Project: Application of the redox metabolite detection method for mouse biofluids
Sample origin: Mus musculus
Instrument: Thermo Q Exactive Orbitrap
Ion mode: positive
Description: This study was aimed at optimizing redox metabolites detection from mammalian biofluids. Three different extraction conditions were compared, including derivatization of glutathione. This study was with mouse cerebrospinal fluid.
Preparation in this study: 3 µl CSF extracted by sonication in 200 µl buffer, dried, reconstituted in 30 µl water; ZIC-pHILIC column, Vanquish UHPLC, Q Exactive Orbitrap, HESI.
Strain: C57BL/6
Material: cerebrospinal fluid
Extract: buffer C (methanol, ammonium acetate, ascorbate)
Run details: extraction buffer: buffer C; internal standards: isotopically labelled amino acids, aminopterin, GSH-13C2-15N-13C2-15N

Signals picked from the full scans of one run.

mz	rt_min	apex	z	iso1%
289.055	4.51	1.7e6	1	12
157.170	4.51	2.1e5	-	-
311.037	4.53	1.5e5	-	-
334.113	4.56	1.5e6	1	14
217.082	4.56	2.9e5	-	-
297.180	4.56	2.4e5	-	-
114.066	4.74	2.5e6	1	4
129.105	4.74	9.4e5	-	-
74.096	4.76	7.6e6	-	-
123.092	4.76	9.3e5	1	8
125.071	4.76	4.3e5	1	7
193.083	4.76	1.8e5	-	-
201.087	4.76	1.5e5	-	-
74.096	4.81	5.6e6	-	-
416.101	4.84	7.8e5	1	22
415.098	4.91	4.6e6	-	-
176.113	4.91	3.6e6	-	-
129.105	4.91	1.7e6	-	-
437.080	4.91	1.2e6	1	18
166.086	4.91	9.5e5	1	11
120.081	4.91	5.9e5	-	-
431.093	4.91	3.0e5	-	-
459.062	4.91	2.7e5	-	-
175.110	4.91	2.6e5	-	-
247.092	4.91	2.0e5	-	-
148.060	4.94	1.8e6	-	-
158.117	4.96	2.7e5	-	-
230.113	4.96	1.4e5	-	-
74.096	5.01	5.8e6	-	-
148.060	5.04	2.2e6	-	-
231.097	5.11	7.4e5	1	10
407.269	5.11	2.3e5	-	-
148.060	5.19	2.4e6	1	6
135.102	5.19	4.3e5	-	-
273.119	5.21	6.8e5	1	11
74.096	5.24	7.6e6	-	-
137.046	5.24	6.4e6	1	5
182.104	5.24	4.0e5	1	9
232.081	5.24	1.8e5	-	-
159.028	5.34	6.1e5	1	7
173.092	5.36	2.7e6	1	7
135.102	5.36	4.4e5	-	-
139.119	5.39	6.3e5	-	-
74.096	5.47	6.4e6	-	-
139.119	5.59	1.5e6	-	-
130.159	5.59	1.5e6	-	-
144.102	5.59	4.4e5	1	11
132.102	5.62	2.7e5	-	-
74.096	5.67	6.0e6	-	-
128.953	5.72	2.3e5	-	-
130.159	5.74	1.7e6	-	-
218.113	5.84	3.3e5	1	11
204.123	5.87	6.9e5	-	-
269.088	5.89	4.7e5	1	12
173.056	5.92	4.0e5	-	-
106.086	5.94	2.5e5	-	-
137.046	5.97	1.6e6	-	-
202.119	5.97	1.8e5	-	-
291.069	5.99	7.3e5	1	10
157.061	5.99	3.8e5	1	9
195.038	5.99	2.8e5	-	-
307.043	5.99	1.6e5	-	-
118.086	6.02	9.4e5	-	-
130.159	6.04	3.2e6	1	8
92.110	6.07	2.2e5	-	-
277.102	6.17	1.8e5	-	-
197.165	6.19	1.8e5	-	-
174.998	6.22	1.7e5	-	-
165.051	6.29	2.6e5	1	11
203.102	6.32	5.8e6	1	9
181.028	6.32	1.8e5	-	-
232.042	6.32	1.6e5	-	-
142.050	6.35	2.0e5	-	-
218.987	6.35	1.7e5	-	-
155.154	6.35	1.5e5	-	-
174.076	6.37	3.8e5	-	-
156.072	6.40	3.1e6	-	-
150.058	6.40	1.3e6	1	5
138.049	6.40	1.0e6	-	-
172.060	6.40	9.2e5	1	9
245.076	6.40	7.1e5	1	9
273.071	6.40	3.4e5	-	-
358.124	6.40	3.1e5	1	17
133.032	6.40	2.9e5	-	-
312.120	6.40	2.4e5	-	-
214.032	6.40	2.0e5	-	-
158.068	6.40	1.6e5	-	-
211.069	6.40	1.5e5	-	-
257.076	6.42	1.8e6	1	10
189.087	6.42	1.2e6	1	8
130.050	6.42	6.3e5	-	-
156.065	6.42	3.1e5	-	-
188.070	6.42	3.0e5	1	11
205.097	6.42	2.8e5	-	-
155.069	6.42	1.4e5	-	-
102.055	6.45	4.4e5	-	-
170.970	6.50	5.4e5	-	-
256.092	6.52	5.7e5	1	12
244.092	6.55	6.3e5	1	10
112.050	6.55	5.9e5	1	5
